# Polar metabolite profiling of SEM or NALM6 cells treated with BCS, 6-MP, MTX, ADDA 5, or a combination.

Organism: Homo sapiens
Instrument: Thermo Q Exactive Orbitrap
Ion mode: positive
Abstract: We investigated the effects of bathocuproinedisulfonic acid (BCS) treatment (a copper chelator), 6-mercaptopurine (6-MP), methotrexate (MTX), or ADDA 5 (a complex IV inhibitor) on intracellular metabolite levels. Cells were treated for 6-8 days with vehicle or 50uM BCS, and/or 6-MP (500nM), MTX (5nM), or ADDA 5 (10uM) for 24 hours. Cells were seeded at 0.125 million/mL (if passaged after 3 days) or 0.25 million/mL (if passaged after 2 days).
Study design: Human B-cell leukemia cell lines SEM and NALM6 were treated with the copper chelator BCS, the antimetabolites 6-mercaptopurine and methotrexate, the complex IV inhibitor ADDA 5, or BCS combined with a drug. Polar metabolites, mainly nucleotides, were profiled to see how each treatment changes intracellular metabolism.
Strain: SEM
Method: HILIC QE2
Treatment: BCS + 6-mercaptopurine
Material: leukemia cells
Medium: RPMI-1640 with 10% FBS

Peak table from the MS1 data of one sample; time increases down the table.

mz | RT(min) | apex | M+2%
115.087 | 8.07 | 6.1e5 | -
100.051 | 8.07 | 6.0e5 | -
111.055 | 8.07 | 5.6e5 | -
142.061 | 8.07 | 5.5e5 | -
129.066 | 8.07 | 5.1e5 | -
141.077 | 8.07 | 5.0e5 | -
144.077 | 8.07 | 5.0e5 | -
158.093 | 8.07 | 4.8e5 | -
127.087 | 8.07 | 4.7e5 | -
143.082 | 8.07 | 4.6e5 | -
115.050 | 8.07 | 4.0e5 | -
84.056 | 8.07 | 4.0e5 | -
147.077 | 8.07 | 3.8e5 | -
95.060 | 8.07 | 3.8e5 | -
129.102 | 8.07 | 3.4e5 | -
91.050 | 8.07 | 3.3e5 | -
171.088 | 8.07 | 3.3e5 | -
130.061 | 8.07 | 3.2e5 | -
100.087 | 8.07 | 2.9e5 | -
132.077 | 8.07 | 2.7e5 | -
146.092 | 8.07 | 2.7e5 | -
172.072 | 8.07 | 2.6e5 | -
185.103 | 8.07 | 2.6e5 | -
114.103 | 8.07 | 2.4e5 | -
100.039 | 8.07 | 2.3e5 | -
180.087 | 8.07 | 2.1e5 | -
117.102 | 8.07 | 2.0e5 | -
90.091 | 8.07 | 1.9e5 | -
110.024 | 8.07 | 1.7e5 | -
149.027 | 8.10 | 1.6e6 | -
245.077 | 8.10 | 1.4e6 | -
172.061 | 8.10 | 1.2e6 | -
121.040 | 8.10 | 8.9e5 | -
286.103 | 8.10 | 8.1e5 | -
148.060 | 8.10 | 8.0e5 | -
417.113 | 8.10 | 6.7e5 | -
403.098 | 8.10 | 6.5e5 | -
384.092 | 8.10 | 3.2e5 | -
242.113 | 8.10 | 3.1e5 | -
247.129 | 8.10 | 3.0e5 | -
203.055 | 8.10 | 2.6e5 | -
810.132 | 8.10 | 2.5e5 | -
128.118 | 8.12 | 1.3e6 | -
124.093 | 8.12 | 4.3e5 | -
124.082 | 8.15 | 7.1e5 | -
123.079 | 8.15 | 6.7e5 | -
124.083 | 8.15 | 5.8e5 | -
788.615 | 8.15 | 2.3e5 | -
154.044 | 8.15 | 2.0e5 | -
257.048 | 8.15 | 1.8e5 | -
426.096 | 8.15 | 1.4e5 | -
753.098 | 8.15 | 1.4e5 | -
111.067 | 8.17 | 5.2e5 | -
124.051 | 8.17 | 2.1e5 | -
214.071 | 8.20 | 1.5e6 | -
172.067 | 8.20 | 1.2e6 | -
149.035 | 8.20 | 1.0e6 | -
186.076 | 8.20 | 8.1e5 | -
306.129 | 8.20 | 7.6e5 | -
109.040 | 8.20 | 7.3e5 | -
415.097 | 8.20 | 3.4e5 | -
181.060 | 8.20 | 2.2e5 | -
376.134 | 8.20 | 2.2e5 | -
147.092 | 8.20 | 1.7e5 | -
316.113 | 8.20 | 1.6e5 | -
215.055 | 8.20 | 1.5e5 | -
123.055 | 8.22 | 1.7e6 | -
271.092 | 8.22 | 1.0e6 | -
216.050 | 8.22 | 7.5e5 | -
295.113 | 8.22 | 6.4e5 | -
204.064 | 8.22 | 6.2e5 | -
354.083 | 8.22 | 4.2e5 | -
186.053 | 8.22 | 4.0e5 | -
140.071 | 8.22 | 4.0e5 | -
248.096 | 8.22 | 2.0e5 | -
135.080 | 8.22 | 1.6e5 | -
169.061 | 8.25 | 7.5e5 | -
127.050 | 8.25 | 6.8e5 | -
344.090 | 8.25 | 6.7e5 | -
203.076 | 8.25 | 6.2e5 | -
151.050 | 8.25 | 4.6e5 | -
203.074 | 8.25 | 3.8e5 | -
168.042 | 8.25 | 2.4e5 | -
460.203 | 8.25 | 2.2e5 | -
138.032 | 8.25 | 1.9e5 | -
399.250 | 8.25 | 1.5e5 | -
380.167 | 8.25 | 1.5e5 | -
269.039 | 8.30 | 1.8e6 | -
160.061 | 8.30 | 1.2e6 | -
438.100 | 8.30 | 8.9e5 | -
173.021 | 8.30 | 6.3e5 | -
98.984 | 8.30 | 4.2e5 | -
227.103 | 8.30 | 4.0e5 | -
262.103 | 8.30 | 3.4e5 | -
313.103 | 8.30 | 2.2e5 | -
103.039 | 8.30 | 1.5e5 | -
305.001 | 8.32 | 7.5e5 | -
300.994 | 8.32 | 5.6e5 | -
399.103 | 8.34 | 2.8e5 | -
264.108 | 8.34 | 2.8e5 | -
